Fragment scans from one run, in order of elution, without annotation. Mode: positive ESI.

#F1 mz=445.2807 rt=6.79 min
mass|rel_int
95.089|9
105.074|7
119.091|12
121.106|12
123.121|10
133.106|7
145.108|7
149.100|60
150.103|8
151.079|16
159.119|9
161.134|10
165.095|19
173.139|9
174.096|11
175.116|8
181.085|19
189.131|22
194.114|13
201.100|18
203.148|8
227.184|12
230.120|14
259.141|9
409.273|30
409.773|8
425.345|14
445.280|100

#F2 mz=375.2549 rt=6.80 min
mass|rel_int
81.076|2
95.093|2
123.049|4
123.120|2
131.008|2
135.122|5
137.067|2
145.103|3
149.019|2
149.065|6
149.135|3
151.080|100
152.083|7
161.138|3
163.080|3
175.154|3
177.092|4
178.099|3
189.095|5
191.109|20
201.097|2
205.126|4
223.013|3
319.199|2
337.211|12
338.212|4
355.218|8
356.224|2

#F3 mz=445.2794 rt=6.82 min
mass|rel_int
95.090|5
107.092|5
121.108|5
131.078|5
147.121|5
149.100|39
149.138|6
151.081|8
159.124|6
161.136|10
163.116|5
165.092|7
173.139|7
174.095|5
175.112|5
177.131|7
189.132|16
201.100|21
202.098|5
203.113|7
203.147|9
223.130|5
230.122|12
259.138|5
409.266|21
409.769|9
425.345|12
445.279|100

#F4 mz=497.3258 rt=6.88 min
mass|rel_int
86.101|3
104.111|13
125.004|4
131.073|2
137.142|3
147.120|2
151.083|2
184.077|62
185.083|4
258.115|3
313.275|3
341.236|2
350.739|2
369.201|2
411.248|2
449.331|2
478.287|2
478.325|3
479.310|2
495.311|9
495.345|5
497.326|100

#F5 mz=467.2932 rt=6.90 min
mass|rel_int
145.103|4
149.100|20
181.087|5
189.131|23
292.302|24
293.305|10
335.156|5
431.287|4
438.302|5
438.790|4
465.302|32
467.296|100

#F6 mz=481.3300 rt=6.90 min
mass|rel_int
86.102|2
104.112|9
109.106|2
123.120|2
124.082|3
125.003|5
135.120|1
138.097|1
149.138|1
161.137|1
165.095|3
166.067|1
181.030|4
184.075|12
187.040|4
205.049|1
224.094|2
240.104|4
293.270|2
308.295|3
317.248|10
318.254|2
337.202|2
355.220|4
445.271|1
478.276|1
479.315|3
481.330|100

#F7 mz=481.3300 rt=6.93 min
mass|rel_int
71.092|2
86.103|3
104.112|15
125.004|8
137.141|2
149.100|3
165.095|5
166.068|2
181.027|3
184.078|19
185.079|2
187.040|5
188.043|3
203.109|2
224.095|2
236.074|2
240.100|3
308.300|5
317.248|13
318.248|2
337.209|2
339.272|2
355.219|3
479.312|5
481.332|100

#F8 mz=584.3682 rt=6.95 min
mass|rel_int
103.080|2
117.096|2
121.106|1
131.076|11
132.079|1
141.023|2
175.141|1
201.099|4
230.120|2
259.141|3
288.161|2
299.141|1
319.174|2
369.350|2
370.361|1
548.358|23
548.859|15
549.359|8
549.862|2
581.286|1
581.427|1
584.368|100

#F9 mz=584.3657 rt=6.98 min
mass|rel_int
81.074|1
99.085|1
103.081|2
107.091|1
109.103|1
117.097|1
131.075|8
132.078|1
133.089|1
135.120|1
175.136|1
180.107|1
201.099|2
231.089|1
233.178|1
252.154|1
259.142|2
327.178|1
369.350|1
519.305|1
528.685|1
548.356|29
548.858|16
549.358|8
549.855|1
581.371|1
581.443|1
584.366|100

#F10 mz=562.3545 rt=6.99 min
mass|rel_int
83.090|1
117.098|2
131.074|10
175.078|1
187.156|1
201.098|3
207.125|1
230.119|3
259.141|4
367.333|2
386.349|1
429.294|1
492.315|1
497.321|1
526.342|29
526.843|20
527.345|7
527.843|1
560.263|2
562.352|100

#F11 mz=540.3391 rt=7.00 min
mass|rel_int
95.088|1
103.081|1
115.078|1
117.096|3
131.075|7
132.106|1
175.135|2
181.084|1
189.118|1
194.112|1
201.099|4
230.116|1
259.141|2
451.275|1
475.319|1
504.330|24
504.830|17
505.333|5
505.836|3
511.337|1
535.307|1
540.341|100

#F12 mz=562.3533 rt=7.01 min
mass|rel_int
115.081|1
117.096|3
131.074|8
135.123|1
194.106|1
201.100|1
209.095|1
230.121|2
233.182|1
289.134|1
367.335|2
385.349|1
403.228|1
491.307|2
501.305|1
515.311|1
526.343|17
526.844|10
527.344|6
562.351|100

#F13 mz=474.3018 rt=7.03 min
mass|rel_int
81.075|3
119.090|3
131.076|3
135.119|3
139.029|2
145.103|3
147.122|2
152.036|3
161.135|3
165.094|6
174.093|4
181.084|3
188.148|5
189.141|2
201.014|3
201.097|3
203.112|2
230.120|4
259.140|2
281.147|5
282.152|2
301.230|3
427.216|3
438.292|38
438.790|15
439.297|8
472.275|2
474.300|100

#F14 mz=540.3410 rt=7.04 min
mass|rel_int
103.080|1
117.095|2
131.076|3
175.140|1
201.101|2
223.127|1
230.121|2
395.484|1
477.265|1
504.330|10
504.831|5
505.336|2
511.343|3
511.836|1
537.327|1
540.339|100

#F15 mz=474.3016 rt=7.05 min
mass|rel_int
109.106|3
123.121|2
131.075|3
145.106|2
157.106|2
159.119|2
160.061|2
165.095|8
180.075|2
181.086|4
188.146|5
189.167|2
194.108|2
201.010|2
201.102|7
230.117|4
232.138|2
243.141|2
249.105|2
281.140|2
301.234|2
438.292|40
438.792|18
439.296|7
439.797|2
474.301|100

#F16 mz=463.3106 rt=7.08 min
mass|rel_int
93.077|6
123.084|5
131.074|16
133.107|4
149.136|4
151.079|100
152.083|5
157.107|4
191.111|10
205.126|4
292.301|4
327.184|4
389.254|6
451.270|5
461.275|7

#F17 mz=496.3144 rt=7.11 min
mass|rel_int
116.075|4
117.096|3
119.087|2
155.016|4
163.153|3
175.137|2
184.075|3
201.100|3
351.195|2
389.213|3
451.274|3
460.302|5
460.804|4
467.315|6
467.808|3
493.292|5
496.315|100

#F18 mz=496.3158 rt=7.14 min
mass|rel_int
116.075|2
131.075|2
149.101|2
155.013|4
184.076|3
389.213|2
447.260|2
451.271|2
460.305|3
467.313|2
467.812|2
493.313|2
494.352|4
496.315|100

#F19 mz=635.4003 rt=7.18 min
mass|rel_int
103.080|3
131.075|19
133.090|2
189.115|2
230.118|3
259.137|2
335.192|2
339.224|13
353.201|3
357.232|18
358.231|3
375.242|7
403.232|1
479.283|1
599.394|17
599.890|12
600.390|9
600.898|2
632.459|2
633.412|2
635.398|100

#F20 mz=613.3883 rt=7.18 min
mass|rel_int
103.080|4
117.096|2
131.074|13
132.077|1
174.096|1
175.136|2
201.100|3
230.119|3
242.146|1
259.140|1
288.165|2
577.314|2
577.375|24
577.878|21
578.375|8
578.882|3
613.387|100

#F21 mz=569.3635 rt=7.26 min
mass|rel_int
59.056|1
103.046|2
103.080|1
117.097|3
131.075|3
133.092|1
142.943|1
157.128|1
165.095|1
175.140|1
233.181|1
242.287|1
303.140|1
313.201|1
361.184|1
419.229|1
429.288|1
477.256|1
521.332|1
533.352|5
533.853|3
534.353|2
540.357|2
540.858|1
567.287|1
567.328|1
567.362|1
569.362|100

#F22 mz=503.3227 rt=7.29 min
mass|rel_int
103.081|2
131.075|11
143.088|2
165.097|2
174.097|2
189.122|2
201.101|3
389.243|2
461.269|3
467.312|42
467.812|20
468.314|9
468.843|2
500.378|4
501.277|1
501.361|5
503.323|100

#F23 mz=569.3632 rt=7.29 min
mass|rel_int
117.095|3
121.106|1
131.075|2
142.945|2
151.079|1
157.104|1
165.097|1
175.134|1
194.112|1
233.180|1
303.145|1
313.193|1
361.188|1
389.252|1
419.229|1
429.294|1
477.270|1
478.266|1
487.320|1
533.350|4
533.852|2
534.354|1
535.310|1
540.357|2
540.863|2
545.364|1
567.363|1
569.362|100

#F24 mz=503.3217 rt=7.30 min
mass|rel_int
122.031|2
131.075|9
201.103|3
213.166|2
331.220|3
371.213|2
467.310|45
467.767|4
467.812|27
468.312|11
468.813|2
500.385|2
501.352|4
503.322|100

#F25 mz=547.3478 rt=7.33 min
mass|rel_int
95.092|1
99.082|1
103.043|1
104.113|3
117.095|3
131.075|2
175.137|2
184.077|7
236.077|3
313.200|1
317.157|1
341.304|1
375.203|3
433.249|2
487.281|4
491.286|2
505.320|2
506.322|1
511.343|4
511.841|2
512.340|1
518.340|2
518.845|3
519.340|1
523.331|1
541.349|1
545.355|2
547.348|100

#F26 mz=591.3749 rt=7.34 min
mass|rel_int
103.045|2
117.097|4
131.077|4
151.079|4
155.037|2
175.135|2
177.093|2
217.088|1
463.252|2
555.361|8
555.862|6
556.370|2
589.402|3
591.374|100

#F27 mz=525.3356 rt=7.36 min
mass|rel_int
86.102|2
104.111|11
117.095|2
125.006|5
131.073|2
142.942|2
159.109|2
175.136|2
184.077|72
185.078|3
258.117|2
331.177|2
341.313|7
455.337|2
489.321|5
489.826|3
490.324|2
496.331|5
496.832|2
506.358|3
507.357|2
523.331|2
525.333|100

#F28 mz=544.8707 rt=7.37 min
mass|rel_int
117.094|71
146.986|31
233.185|33
375.205|33
433.239|38
487.278|100
488.282|50
511.332|92
518.332|44
523.333|30
543.326|58
543.366|38

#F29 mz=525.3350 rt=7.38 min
mass|rel_int
86.102|3
104.111|11
105.115|1
117.061|1
117.096|3
125.003|3
131.073|2
142.942|1
159.107|1
175.139|2
184.050|2
184.077|58
185.078|3
258.111|2
331.176|2
331.204|1
341.307|3
447.263|2
489.329|2
489.825|1
496.335|5
496.832|2
505.297|1
506.357|2
525.334|100

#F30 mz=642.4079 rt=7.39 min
mass|rel_int
103.078|3
117.094|2
131.075|13
132.078|2
165.095|22
166.099|2
189.115|2
199.025|2
230.121|2
279.234|1
341.122|1
346.277|3
357.232|3
403.232|1
429.373|2
468.357|1
469.364|27
470.369|10
539.269|1
557.286|2
577.377|3
606.397|21
606.899|18
607.400|8
607.897|3
639.487|3
640.484|2
642.406|100

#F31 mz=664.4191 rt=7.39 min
mass|rel_int
103.078|2
117.095|4
131.074|14
175.137|2
189.116|4
230.125|3
259.139|2
337.275|2
346.271|7
443.264|2
479.296|2
628.410|19
628.907|14
629.409|11
629.909|2
661.386|2
661.457|4
662.400|3
662.462|2
664.419|100

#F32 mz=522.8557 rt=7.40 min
mass|rel_int
86.101|7
104.112|21
125.004|7
184.076|100
185.079|5
233.183|3
258.111|6
313.200|4
331.211|4
341.307|9
371.215|3
389.217|6
447.257|5
455.329|5
467.306|3
489.316|3
496.330|15
496.841|5
505.306|4
505.343|4
506.365|3
520.338|4
521.344|3

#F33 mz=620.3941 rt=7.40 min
mass|rel_int
103.078|2
115.078|2
117.095|3
131.075|22
133.089|1
157.125|1
165.096|2
175.133|2
189.117|1
195.129|1
230.114|2
259.149|2
279.231|2
327.183|2
353.208|2
371.220|2
555.373|2
584.383|24
584.883|14
585.389|8
585.889|2
617.411|2
618.391|2
620.392|100

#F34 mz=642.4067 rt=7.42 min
mass|rel_int
103.079|1
117.095|5
131.074|10
132.077|2
133.092|2
141.023|2
165.095|19
166.098|2
175.136|3
189.113|1
199.026|3
201.099|2
230.125|2
279.232|1
346.275|2
469.367|34
470.370|7
539.273|2
557.289|2
606.401|17
606.900|10
607.403|5
607.901|2
613.398|2
639.368|1
639.418|2
639.484|1
642.409|100

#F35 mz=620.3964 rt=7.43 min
mass|rel_int
103.079|2
117.095|4
131.074|9
157.126|1
165.099|2
175.134|2
189.114|1
195.007|1
201.096|1
255.157|2
259.140|3
353.203|3
354.203|1
371.212|2
444.271|1
501.294|1
584.281|1
584.382|17
584.883|16
585.392|6
617.364|1
617.441|1
618.365|1
618.441|2
620.394|100

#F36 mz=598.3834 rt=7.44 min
mass|rel_int
103.044|2
103.080|3
117.096|3
131.074|15
132.078|2
155.035|1
175.136|2
189.115|2
201.103|2
230.121|1
259.139|2
279.234|2
562.372|19
562.872|15
563.374|9
563.829|1
569.365|1
595.370|2
598.383|100

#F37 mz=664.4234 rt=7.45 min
mass|rel_int
87.049|2
117.096|6
131.074|4
157.107|1
175.137|5
177.117|1
189.121|1
255.158|1
313.201|2
337.264|1
625.442|1
628.410|4
628.906|6
629.398|1
629.900|1
635.419|2
635.924|2
636.416|1
661.398|2
661.463|4
662.448|2
664.422|100

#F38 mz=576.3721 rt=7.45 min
mass|rel_int
103.080|3
131.076|14
175.137|3
201.100|2
230.124|2
403.234|3
540.358|22
540.860|20
541.350|4
573.356|3
574.371|2
576.369|100

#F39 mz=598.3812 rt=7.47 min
mass|rel_int
103.041|1
103.081|1
115.081|1
117.095|2
131.075|6
175.138|2
233.179|1
313.198|1
361.180|1
389.247|1
562.373|11
562.875|5
563.373|2
569.383|2
594.346|1
595.303|1
595.373|1
598.381|100

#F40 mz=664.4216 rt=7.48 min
mass|rel_int
117.095|4
131.075|3
133.090|2
175.137|4
377.182|2
628.380|3
628.872|2
628.916|2
629.441|1
635.411|2
643.450|1
661.463|1
662.392|2
664.422|100

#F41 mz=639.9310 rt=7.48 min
mass|rel_int
99.085|43
103.042|32
117.096|87
131.077|44
157.108|30
165.095|100
166.100|29
175.137|62
233.178|35
279.236|28
333.152|25
333.247|34
389.261|42
391.194|57
429.284|22
469.375|34
565.331|36
606.398|100
606.900|95
607.392|41
613.411|31
613.909|36
623.356|36
636.420|88
636.921|93
637.436|24

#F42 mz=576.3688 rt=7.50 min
mass|rel_int
87.049|1
99.087|1
103.042|1
108.091|1
117.097|3
131.075|3
157.121|1
175.136|2
184.076|1
245.127|1
255.160|1
313.197|1
317.164|1
357.750|1
375.202|1
491.294|1
540.357|7
540.864|3
541.310|1
541.363|1
547.376|2
573.338|1
573.368|1
576.369|100

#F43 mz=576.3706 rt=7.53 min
mass|rel_int
87.048|1
103.044|2
109.106|1
115.081|1
117.096|3
131.074|1
157.127|1
175.137|2
233.173|1
235.208|1
253.218|1
254.226|1
285.247|1
313.204|1
317.157|1
331.210|1
375.204|1
389.250|1
433.244|2
491.288|1
540.364|3
540.866|2
541.344|1
547.363|1
547.869|2
549.322|1
573.371|1
576.371|100

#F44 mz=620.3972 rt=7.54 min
mass|rel_int
87.049|1
99.085|1
103.044|1
115.080|1
117.096|3
131.076|2
133.092|1
157.110|1
165.094|3
175.136|2
233.179|1
289.125|1
313.200|1
347.169|2
389.253|1
405.216|2
463.251|2
521.286|1
540.015|1
579.333|1
584.384|3
584.885|2
591.398|1
591.890|3
617.372|1
617.405|1
620.396|100

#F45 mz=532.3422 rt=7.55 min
mass|rel_int
131.076|4
223.131|2
230.122|2
259.144|2
288.162|2
385.226|2
403.234|2
496.333|39
496.836|27
497.337|5
497.839|2
505.320|1
529.290|2
532.343|100

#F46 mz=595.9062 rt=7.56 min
mass|rel_int
99.086|42
103.045|39
115.081|34
117.095|74
135.114|22
175.140|37
205.109|25
215.145|22
233.177|49
267.145|25
303.149|36
311.221|39
361.187|44
371.250|23
419.229|40
429.280|22
477.264|30
535.309|32
562.375|100
562.870|44
569.377|73
569.880|24
570.393|42
592.386|38
592.919|21
593.342|27
593.416|27
594.359|21

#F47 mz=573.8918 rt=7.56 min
mass|rel_int
87.049|32
99.086|37
103.045|74
117.095|61
131.076|57
157.126|51
161.136|28
175.137|100
217.199|27
233.176|47
235.211|51
276.071|42
313.201|34
331.213|25
375.199|54
433.239|47
491.286|69
540.356|72
540.857|51
547.364|79
547.864|38
548.356|39
549.324|61
570.390|47
570.888|40

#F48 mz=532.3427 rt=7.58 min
mass|rel_int
117.093|3
131.076|6
403.231|2
496.332|34
496.837|20
497.335|7
517.283|2
529.340|2
532.345|100

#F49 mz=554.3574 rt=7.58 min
mass|rel_int
87.048|2
131.074|3
145.087|1
175.138|2
313.279|2
389.221|2
518.346|3
518.849|3
525.352|6
525.856|3
526.354|2
551.362|2
554.356|100

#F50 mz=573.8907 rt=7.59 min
mass|rel_int
103.044|76
117.094|68
123.123|38
133.093|70
177.115|34
375.201|57
433.242|67
540.365|100
540.861|50
547.365|63
547.864|43
550.327|36
570.395|36
571.388|35

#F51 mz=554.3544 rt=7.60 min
mass|rel_int
115.083|1
117.096|4
131.076|1
145.089|1
175.138|2
233.177|1
313.274|2
331.177|1
331.204|1
371.238|1
447.276|1
487.323|1
505.305|1
518.348|1
518.838|1
519.347|1
525.354|4
525.854|3
526.342|1
552.350|1
554.355|100

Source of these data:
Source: Mus musculus
MS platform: impact
Treatment: Trypanosoma cruzi infection (CL+Luc)
Infection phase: post
Latitude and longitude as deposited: 32.84 N, 117.26 W
Method: LC-MS C18 positive ESI, maXis Impact
Extract: 50% methanol
Material: feces
Time: day 10 post-infection
Health: Chagas disease (infected)
Keywords: Chagas, fecal, Trypanosoma cruzi
